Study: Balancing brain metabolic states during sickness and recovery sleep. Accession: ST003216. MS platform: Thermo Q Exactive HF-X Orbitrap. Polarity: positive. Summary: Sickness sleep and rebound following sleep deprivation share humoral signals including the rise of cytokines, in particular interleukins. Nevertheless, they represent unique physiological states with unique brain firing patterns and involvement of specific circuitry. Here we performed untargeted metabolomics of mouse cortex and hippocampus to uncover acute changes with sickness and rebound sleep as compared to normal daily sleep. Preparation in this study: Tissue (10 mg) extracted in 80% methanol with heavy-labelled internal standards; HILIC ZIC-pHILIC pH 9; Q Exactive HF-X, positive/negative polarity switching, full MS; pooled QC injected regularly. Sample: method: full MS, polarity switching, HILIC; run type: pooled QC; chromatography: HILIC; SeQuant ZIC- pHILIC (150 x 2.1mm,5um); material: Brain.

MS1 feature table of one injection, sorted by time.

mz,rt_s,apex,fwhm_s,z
124.097,6,1.5e6,7,-
98.071,9,1.6e6,5,-
112.087,9,1.0e6,5,-
85.076,9,6.8e5,5,-
110.071,9,6.3e5,5,-
97.076,9,5.1e5,5,-
136.087,9,3.1e5,5,-
137.082,9,2.6e5,7,-
124.097,15,1.6e6,7,-
114.066,16,3.4e6,13,-
212.089,17,2.6e5,17,-
149.023,18,5.3e6,10,-
125.071,21,4.4e6,64,-
135.101,21,3.1e6,49,-
194.084,22,4.8e6,25,-
103.086,22,4.5e5,6,-
152.128,24,1.7e6,39,-
85.076,24,1.4e6,6,-
176.055,26,1.0e6,63,-
114.066,29,3.2e6,43,-
88.076,34,5.8e6,5,-
118.086,34,4.1e6,38,-
190.107,34,1.8e6,46,-
85.076,38,5.3e5,5,-
98.071,45,1.6e6,7,-
99.055,45,1.1e6,7,-
112.087,45,9.5e5,7,-
126.102,45,8.7e5,10,-
110.071,45,6.2e5,9,-
103.086,45,6.0e5,10,-
113.071,45,5.8e5,18,-
97.076,45,5.7e5,7,-
87.092,45,5.6e5,9,-
140.082,45,5.4e5,7,-
136.087,45,3.7e5,9,-
81.045,45,3.3e5,7,-
137.082,45,3.2e5,7,-
111.092,45,3.1e5,10,-
153.113,45,3.0e5,10,-
128.118,45,2.5e5,7,-
194.084,47,4.5e6,10,-
122.071,47,4.2e5,7,-
217.107,53,2.5e6,55,-
190.107,56,1.8e6,8,-
212.090,56,3.0e5,15,-
171.113,57,5.1e6,23,-
194.084,60,4.6e6,15,-
85.076,61,1.6e6,5,-
103.086,61,6.5e5,9,-
110.071,61,4.3e5,5,-
124.097,63,1.6e6,5,-
239.139,65,4.7e6,56,-
73.076,69,3.8e5,79,-
194.084,71,5.1e6,14,-
212.090,71,3.3e5,11,-
212.070,71,2.6e5,19,-
114.066,72,2.5e6,13,-
884.542,73,1.4e6,9,1
491.291,73,2.9e5,8,2
385.273,74,5.1e6,9,1
475.297,74,1.9e6,8,1
577.518,74,1.2e6,9,1
492.323,74,8.5e5,9,1
290.189,74,4.7e5,9,-
352.297,74,4.7e5,9,-
419.234,74,3.8e5,8,-
766.558,74,3.0e5,7,1
460.293,74,2.7e5,8,-
515.289,75,2.2e6,9,1
361.273,75,8.3e5,10,1
834.527,75,7.3e5,7,1
812.542,75,6.9e5,8,1
263.008,75,4.6e5,8,-
434.779,75,4.4e5,9,2
384.581,75,3.5e5,7,3
840.574,75,3.5e5,6,1
532.316,75,3.3e5,8,-
82.989,75,3.1e5,9,-
808.511,75,2.6e5,6,-
440.267,75,2.5e5,9,-
85.076,77,3.0e6,7,-
627.534,77,2.8e6,8,1
339.289,77,1.8e6,10,1
98.071,77,1.5e6,6,-
599.503,77,1.5e6,9,1
788.542,77,1.3e6,8,1
551.334,77,1.3e6,9,1
625.518,77,1.3e6,9,1
112.087,77,9.9e5,6,-
110.071,77,9.4e5,6,-
790.558,77,8.9e5,7,1
904.590,77,7.9e5,8,1
880.511,77,7.1e5,8,1
469.328,77,6.4e5,6,-
97.076,77,6.2e5,6,-
122.071,77,5.7e5,4,-
140.082,77,5.1e5,7,-
762.527,77,4.8e5,7,-
902.574,77,4.6e5,7,1
350.206,77,4.2e5,7,2
876.558,77,3.7e5,7,1
887.564,77,3.2e5,8,1
303.030,77,2.8e5,6,-
810.527,77,2.8e5,6,-
92.948,77,2.8e5,4,-
416.267,77,2.7e5,7,-
311.257,77,2.6e5,8,-
136.087,77,2.6e5,6,-
548.334,78,2.0e6,9,1
293.190,78,1.5e6,10,2
520.303,78,8.9e5,9,-
532.339,78,8.5e5,7,1
651.534,78,7.9e5,10,1
530.323,78,6.7e5,8,-
546.318,78,6.2e5,8,-
554.307,78,4.5e5,6,-
644.392,78,3.8e5,8,-
322.274,78,3.7e5,4,-
557.287,78,3.5e5,6,-
511.302,78,3.3e5,7,-
229.011,78,3.3e5,7,-
346.274,78,3.3e5,7,-
588.364,78,3.3e5,7,-
347.169,78,2.6e5,6,-
295.190,79,8.2e5,4,-
449.148,79,5.5e5,8,-
303.231,79,4.5e5,6,-
316.284,79,4.0e5,6,-
776.558,80,4.6e6,8,1
562.349,80,1.0e6,8,-
504.308,80,9.5e5,7,1
299.161,80,7.9e5,4,-
416.227,80,7.1e5,9,-
297.242,80,6.5e5,7,-
560.334,80,6.3e5,7,-
271.226,80,5.7e5,6,-
295.226,80,4.1e5,4,-
603.534,80,3.9e5,10,-
343.198,80,3.6e5,8,-
399.325,80,3.5e5,6,-
774.542,81,3.8e6,8,1
766.538,81,3.4e6,7,1
790.537,81,3.4e6,7,1
107.049,81,2.6e6,3,-
752.558,81,2.4e6,10,1
740.521,81,2.4e6,7,-
728.558,81,2.4e6,6,1
724.526,81,1.6e6,7,1
744.553,81,1.3e6,9,-
702.542,81,1.0e6,6,-
207.030,81,8.4e5,9,-
663.453,82,4.6e6,9,1
924.269,82,4.5e6,10,1
750.543,82,3.4e6,7,1
141.066,82,1.3e6,9,-
667.175,82,1.1e6,12,-
746.457,82,1.0e6,8,-
684.203,82,1.0e6,8,-
205.122,82,8.8e5,8,-
86.246,82,8.7e5,6,-
219.174,82,8.1e5,9,-
585.316,83,5.5e6,9,1
285.009,83,4.2e6,10,-
107.049,83,4.2e6,6,-
79.495,83,3.7e6,7,-
537.149,83,3.7e6,8,1
323.076,83,3.4e6,11,-
359.028,83,3.3e6,10,-
373.080,83,3.2e6,11,1
610.183,83,3.1e6,7,1
363.191,83,3.0e6,8,-
259.169,83,3.0e6,8,-
382.044,83,2.9e6,8,-
178.615,83,2.8e6,8,-
79.496,83,2.7e6,7,-
69.798,83,2.5e6,8,-
178.617,83,2.4e6,8,-
531.273,83,2.4e6,9,1
78.022,83,2.2e6,8,-
712.452,83,2.2e6,6,1
621.310,83,2.1e6,8,1
593.157,83,2.0e6,10,1
69.798,83,1.9e6,8,-
680.479,83,1.6e6,9,-
657.374,83,1.6e6,10,-
78.023,83,1.6e6,7,-
577.125,83,1.4e6,8,-
611.167,83,1.4e6,11,-
178.866,83,1.2e6,8,-
114.073,83,1.2e6,9,-
651.144,83,1.2e6,7,-
266.998,83,1.2e6,10,-
178.868,83,1.1e6,7,-
455.180,83,1.0e6,10,-
685.203,83,9.4e5,6,-
157.047,83,9.0e5,8,-
718.536,83,9.0e5,6,-
157.048,83,8.9e5,8,-
286.009,83,8.8e5,6,-
223.057,83,8.6e5,6,-
175.551,83,7.9e5,6,-
69.909,83,7.7e5,6,-
78.133,83,7.6e5,6,-
252.017,83,7.3e5,10,-
151.024,83,6.9e5,8,-
138.542,83,6.7e5,7,-
175.553,83,6.2e5,4,-
836.521,83,4.9e5,6,-
462.146,84,5.6e6,10,1
519.138,84,5.2e6,10,1
503.107,84,4.4e6,9,1
167.055,84,3.7e6,13,-
226.042,84,3.4e6,11,-
264.090,84,3.4e6,11,-
308.025,84,3.3e6,10,-
490.401,84,2.5e6,12,1
192.050,84,2.4e6,6,-
249.058,84,2.0e6,12,-
92.774,84,1.8e6,9,-
92.775,84,1.4e6,13,-
601.311,84,1.3e6,4,-
415.036,84,1.1e6,13,-
612.163,84,9.9e5,7,-
613.165,84,9.6e5,8,-
326.142,84,9.3e5,19,-
88.766,84,7.5e5,8,-
719.423,84,6.5e5,6,-
74.270,84,6.4e5,7,-
399.250,86,4.5e6,12,1
282.050,86,2.6e6,11,-
375.094,86,1.9e6,10,-
73.045,86,1.3e6,8,-
249.257,86,1.3e6,9,-
468.344,86,1.3e6,21,-
300.198,86,1.1e6,11,-
548.300,86,1.0e6,9,-
854.568,86,9.8e5,19,-
597.555,86,9.0e5,8,-
447.099,86,8.8e5,6,-
151.042,86,8.6e5,4,-
735.398,86,8.3e5,8,-
339.344,86,7.5e5,22,-
209.011,86,7.1e5,6,-
406.138,87,5.9e6,12,1
834.600,87,5.4e6,13,1
199.036,87,5.3e6,16,-
267.268,87,4.7e6,12,-
300.061,87,4.5e6,12,-
391.283,87,3.8e6,11,1
250.038,87,3.6e6,11,-
313.273,87,2.9e6,22,-
379.284,87,2.4e6,11,-
227.022,87,2.2e6,9,-
268.978,87,2.0e6,10,-
620.436,87,2.0e6,9,-
283.030,87,2.0e6,13,-
440.409,87,1.9e6,8,-
191.071,87,1.9e6,11,-
488.357,87,1.6e6,13,-
420.253,87,1.3e6,13,-
746.568,87,1.2e6,10,-
150.044,87,1.1e6,8,-
468.440,87,1.1e6,13,-
424.362,87,9.6e5,6,-
249.062,87,8.5e5,10,-
570.282,87,8.1e5,9,-
678.477,87,7.1e5,7,-
74.269,87,6.3e5,8,-
138.544,87,5.5e5,7,-
98.984,88,3.0e6,17,-
207.031,88,2.8e6,8,-
84.508,88,2.8e6,13,-
348.310,88,2.6e6,8,-
381.201,88,2.5e6,13,-
84.509,88,1.6e6,13,-
706.537,88,1.6e6,12,-
746.604,88,1.5e6,12,-
357.049,88,1.5e6,12,-
263.127,88,1.3e6,13,-
250.055,88,1.3e6,12,-
396.310,88,1.3e6,12,-
781.556,88,1.3e6,13,-
84.619,88,1.1e6,11,-
315.092,88,9.7e5,20,-
190.144,88,9.2e5,23,-
830.568,88,9.2e5,7,-
546.399,88,8.8e5,10,-
359.063,88,8.2e5,9,-
708.488,88,7.4e5,6,-
266.069,88,7.4e5,10,-
89.617,88,6.8e5,13,-
453.167,88,6.3e5,10,-
642.602,89,3.3e6,9,-
576.410,89,1.8e6,13,1
432.219,89,1.7e6,4,-
444.331,89,1.6e6,13,-
298.310,89,1.6e6,13,-
226.060,89,1.4e6,11,-
125.096,89,1.0e6,19,-
209.153,89,9.8e5,21,-
115.054,89,9.6e5,20,-
920.591,89,9.0e5,10,-
238.965,89,6.5e5,14,-
430.388,89,6.0e5,11,-
325.139,90,5.3e6,19,-
312.325,90,3.5e6,21,1
338.341,90,3.5e6,25,-
390.321,90,3.3e6,12,-
345.274,90,2.5e6,17,-
532.383,90,2.1e6,10,-
104.062,90,1.7e6,11,-
282.905,90,1.4e6,10,-
129.054,90,1.2e6,17,-
86.950,90,1.1e6,10,-
221.117,90,1.0e6,16,-
314.277,90,9.6e5,14,-
400.305,90,9.6e5,9,-
84.620,90,8.2e5,8,-
344.221,90,8.2e5,9,-
326.305,90,8.1e5,11,-
279.231,90,7.3e5,23,-
733.556,91,5.7e6,13,-
133.065,91,2.9e6,12,-
763.593,91,2.5e6,13,-
236.112,91,2.3e6,14,-
95.085,91,2.3e6,28,-
455.294,91,2.1e6,11,-
790.621,91,2.0e6,12,-
253.252,91,1.9e6,10,-
312.253,91,1.8e6,14,-
357.299,91,1.7e6,16,-
299.257,91,1.6e6,21,-
698.498,91,1.6e6,16,1
147.065,91,1.5e6,10,-
780.552,91,1.4e6,13,-
111.044,91,1.4e6,17,-
437.192,91,1.1e6,11,-
163.075,91,8.4e5,21,-
207.124,91,6.4e5,8,-
441.337,91,6.3e5,9,-
103.801,92,5.9e6,14,-
301.321,92,5.2e6,21,1
103.802,92,4.6e6,16,-
270.279,92,4.1e6,16,-
397.200,92,3.9e6,13,1
295.117,92,3.4e6,13,-
118.065,92,3.3e6,18,-
71.323,92,2.9e6,20,-
565.566,92,2.8e6,13,-
108.058,92,2.8e6,17,-
846.441,92,2.7e6,11,1
331.284,92,2.4e6,17,-
108.059,92,2.3e6,17,-
518.274,92,2.2e6,12,1
117.070,92,2.0e6,13,-
511.519,92,1.7e6,12,-
373.294,92,1.6e6,14,-
316.284,92,1.6e6,17,-
104.052,92,1.5e6,16,-
643.605,92,1.5e6,12,-
141.894,92,1.3e6,16,-
404.206,92,1.1e6,18,-
798.531,92,1.0e6,18,-
553.566,92,1.0e6,10,-
375.310,92,9.8e5,14,-
141.895,92,9.7e5,16,-
268.271,92,9.3e5,23,-
190.146,92,8.7e5,11,-
108.310,92,8.2e5,10,-
453.259,92,7.5e5,10,-
145.101,92,7.4e5,8,-
85.126,92,6.3e5,7,-
105.070,93,4.1e6,14,-
296.258,93,3.6e6,16,1
250.180,93,3.3e6,13,-
270.242,93,2.4e6,10,-
103.054,93,2.0e6,11,-
458.234,93,1.9e6,20,-
387.180,93,1.7e6,11,-
242.211,93,1.6e6,8,-
387.192,93,1.5e6,13,-
736.574,93,1.4e6,19,-
104.053,93,1.2e6,17,-
242.248,93,1.0e6,10,-
119.096,93,9.9e5,13,-
299.148,93,9.8e5,12,-
159.065,93,9.2e5,14,-
72.043,93,9.2e5,18,-
85.028,93,8.6e5,12,-
108.309,93,8.3e5,14,-
121.065,93,8.3e5,13,-
391.324,93,7.5e5,10,-
227.200,93,6.2e5,10,-
381.297,94,4.0e6,22,1
226.180,94,3.7e6,14,-
243.183,94,3.7e6,14,-
297.290,94,3.4e6,19,-
300.289,94,3.2e6,14,-
244.190,94,2.9e6,13,-
284.259,94,2.6e6,13,-
